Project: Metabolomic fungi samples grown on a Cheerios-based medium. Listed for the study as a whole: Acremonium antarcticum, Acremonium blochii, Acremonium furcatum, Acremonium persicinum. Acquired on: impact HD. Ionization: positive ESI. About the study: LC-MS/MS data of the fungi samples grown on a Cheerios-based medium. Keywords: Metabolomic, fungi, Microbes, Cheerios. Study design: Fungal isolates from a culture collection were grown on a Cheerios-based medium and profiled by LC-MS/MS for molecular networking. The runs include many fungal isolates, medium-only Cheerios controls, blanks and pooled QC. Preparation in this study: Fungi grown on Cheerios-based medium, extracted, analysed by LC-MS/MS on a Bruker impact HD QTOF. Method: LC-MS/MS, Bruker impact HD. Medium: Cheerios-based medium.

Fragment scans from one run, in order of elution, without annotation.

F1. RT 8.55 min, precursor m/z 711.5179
**low abundance** 429.2618; 611.4573; 328.1987; 430.2639; 123.0421; 255.1216; 209.0791
**less abundant** 327.1944; 610.4545
**abundant** 711.5178; 609.4495

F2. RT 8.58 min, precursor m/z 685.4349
**low abundance** 123.0420; 181.0840; 137.0572; 369.1894; 197.0768; 341.1549; 329.1573; 223.0941; 195.0998; 367.1744; 255.1196; 237.1095; 193.0846; 267.1217; 179.0683; 235.1318; 325.1594
**abundant** 685.4349

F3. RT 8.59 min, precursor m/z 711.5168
**low abundance** 688.4776; 325.1777; 181.0820; 427.2472
**less abundant** 495.2660; 663.4525; 607.3907; 609.4492; 551.3293; 608.3923; 610.4489; 552.3314; 664.4513; 496.2695; 123.0416; 209.0788; 687.4706
**abundant** 711.5162

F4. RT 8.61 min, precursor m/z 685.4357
**abundant** 685.4358

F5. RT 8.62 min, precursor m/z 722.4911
**low abundance** 663.4542; 608.3950; 552.3316; 496.2700
**less abundant** 686.4401; 551.3290; 607.3910; 495.2664
**abundant** 685.4359

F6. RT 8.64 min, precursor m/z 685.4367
**abundant** 685.4365

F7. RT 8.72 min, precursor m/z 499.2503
**less abundant** 311.1467; 121.0615; 223.0967; 497.2782; 251.1226; 309.1635; 179.1051; 193.0831
**abundant** 123.0414; 237.1091; 255.1209; 195.0981; 181.0834; 295.1532; 209.0789; 183.0614; 179.0685; 251.0919

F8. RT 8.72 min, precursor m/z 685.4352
**low abundance** 197.0757; 179.0686; 237.1118; 137.0570; 181.0832; 341.1556; 325.1641; 369.1872; 195.1010; 253.1069; 385.1815; 177.0891; 683.5859
**less abundant** 329.1574; 209.0790; 123.0416; 255.1189
**abundant** 685.4332

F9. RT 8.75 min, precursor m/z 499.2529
**less abundant** 253.1056; 255.1197; 183.0635; 253.1412; 121.0642; 193.0840; 497.2687
**abundant** 123.0423; 181.0852; 237.1114; 197.0808; 195.0996; 137.0579; 223.0962; 499.2540; 295.1519; 179.0709; 309.1723

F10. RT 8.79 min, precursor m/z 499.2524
**less abundant** 309.1703; 499.2511; 497.2717; 179.0668; 193.0844; 253.1355; 251.1264; 367.1700
**abundant** 123.0423; 181.0848; 137.0575; 237.1129; 235.1325; 295.1517; 209.0813; 255.1208; 197.0785; 195.1007

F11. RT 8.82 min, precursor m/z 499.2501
**less abundant** 253.1060; 369.1913; 253.1405
**abundant** 123.0418; 181.0853; 255.1199; 295.1497; 223.0951; 237.1083; 121.0621; 195.0997; 197.0794; 137.0572; 499.2492; 193.0836; 309.1676; 367.1704; 179.0659

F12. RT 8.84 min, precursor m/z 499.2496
**less abundant** 251.1267; 253.1069; 183.0644; 193.0829; 165.0531
**abundant** 123.0423; 195.0996; 181.0843; 179.1063; 137.0584; 209.0776; 237.1107; 255.1210; 235.1321; 179.0683; 267.1207; 295.1490; 197.0785

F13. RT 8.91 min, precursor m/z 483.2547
**less abundant** 179.1030; 193.0854; 295.1555; 293.1700
**abundant** 123.0424; 181.0843; 237.1106; 209.0784; 137.0574; 223.0970; 195.1005; 267.1225; 277.1422; 351.1804; 483.2595; 235.1292; 183.0664; 163.0751

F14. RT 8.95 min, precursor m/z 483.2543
**abundant** 123.0419; 181.0841; 481.2785; 223.0954; 235.1318; 195.1001; 251.1265; 237.1117; 121.0620; 295.1527; 177.0889; 483.2503; 122.0960; 197.0806; 209.0797; 293.1738; 277.1418; 267.1205

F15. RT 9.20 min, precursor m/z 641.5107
**low abundance** 179.0672; 295.1515; 269.1385
**less abundant** 123.0408; 223.0957; 195.0990; 253.1042; 237.1106; 137.0580; 181.0844; 209.0786; 267.1206; 325.1603; 255.1188; 369.1877; 323.1489; 297.1324
**abundant** 641.5110

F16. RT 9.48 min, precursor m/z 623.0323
**low abundance** 331.9561; 415.9729; 413.9763; 478.9860; 269.9353; 395.9674; 248.9826; 353.9556; 307.1527; 289.9380
**less abundant** 455.9891; 475.9943; 393.9706; 541.0085
**abundant** 623.0301; 540.0077; 477.9888; 558.0172

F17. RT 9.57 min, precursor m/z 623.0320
**low abundance** 351.9600; 331.9545; 309.9483; 415.9740; 323.1504; 269.9370; 329.9604; 333.9513; 291.9398
**less abundant** 558.0176; 455.9901; 393.9714; 475.9917; 413.9755; 541.0098
**abundant** 623.0325; 540.0059; 477.9906

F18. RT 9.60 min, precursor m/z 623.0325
**low abundance** 541.0081; 351.9599; 413.9733; 289.9423; 352.9440; 373.9639; 290.9293; 329.9558; 290.0034
**less abundant** 477.9879; 455.9890; 475.9956; 331.9550; 393.9714; 415.9755
**abundant** 623.0334; 540.0045; 558.0159

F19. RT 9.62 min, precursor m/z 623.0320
**low abundance** 331.9544; 415.9727; 289.9435; 351.9600; 457.9874; 269.9397; 333.9484; 248.9794; 391.9752
**less abundant** 558.0154; 393.9698; 455.9891; 475.9962; 413.9749; 541.0075
**abundant** 623.0341; 540.0061; 477.9910

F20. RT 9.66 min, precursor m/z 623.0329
**low abundance** 413.9783; 331.9529; 478.9832; 290.9308; 351.9578; 289.9486; 371.9655; 353.9524; 269.9343
**less abundant** 558.0179; 393.9698; 475.9944; 455.9890; 415.9726; 541.0072
**abundant** 623.0333; 540.0063; 477.9898
